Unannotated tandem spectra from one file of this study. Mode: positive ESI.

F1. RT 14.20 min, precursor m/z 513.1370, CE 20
**minor (≤ 25 %)** 513.1375
**major (> 25 %)** 337.1051

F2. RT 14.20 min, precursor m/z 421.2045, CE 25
**minor (≤ 25 %)** 245.0789,170.0603
**major (> 25 %)** 421.2043

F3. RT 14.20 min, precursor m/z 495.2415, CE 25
**minor (≤ 25 %)** 437.2356
**major (> 25 %)** 495.2413

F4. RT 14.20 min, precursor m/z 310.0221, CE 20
**minor (≤ 25 %)** 269.0333,241.0005,168.9794,286.9324,269.0693,251.0232,211.0279,287.0801,287.0437
**major (> 25 %)** 287.0062,268.9957,225.0059,243.0165,305.0168

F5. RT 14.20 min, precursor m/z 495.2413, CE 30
**minor (≤ 25 %)** 437.2356
**major (> 25 %)** 495.2412

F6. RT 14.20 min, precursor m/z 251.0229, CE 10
**minor (≤ 25 %)** 233.1173,225.0435,205.1223,215.1066,207.1014,208.9549,243.0539,207.0326,205.0154,233.1538,233.0125,227.9162,98.9843
**major (> 25 %)** 251.0229

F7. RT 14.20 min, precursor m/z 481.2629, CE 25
**minor (≤ 25 %)** 305.1012,178.2278
**major (> 25 %)** 481.2626

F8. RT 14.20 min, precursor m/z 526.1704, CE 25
**minor (≤ 25 %)** 336.0861,395.0987,263.0573,351.1081,483.1522,292.0597,424.1380
**major (> 25 %)** 438.1179,350.0654,408.1073,248.0336,306.0390,394.0919,262.0129

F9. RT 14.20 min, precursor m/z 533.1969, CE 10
**minor (≤ 25 %)** 473.2588,474.2629
**major (> 25 %)** 533.1966

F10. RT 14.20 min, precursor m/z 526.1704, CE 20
**minor (≤ 25 %)** 350.0652,262.0129,496.1599,306.0391,408.1073,483.1520,424.1385,439.1214,351.1078,395.0980
**major (> 25 %)** 438.1179,526.1704,394.0917,248.0336

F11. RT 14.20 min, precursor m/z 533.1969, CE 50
**minor (≤ 25 %)** 89.0590,87.0433,229.0353,269.0301,211.0241,167.0072,198.9881,185.0089,287.1456,281.0755,211.0347
**major (> 25 %)** 533.1968,255.0489,103.0383

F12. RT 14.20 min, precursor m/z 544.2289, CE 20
**major (> 25 %)** 368.1969,544.2292

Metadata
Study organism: Homo sapiens
Study: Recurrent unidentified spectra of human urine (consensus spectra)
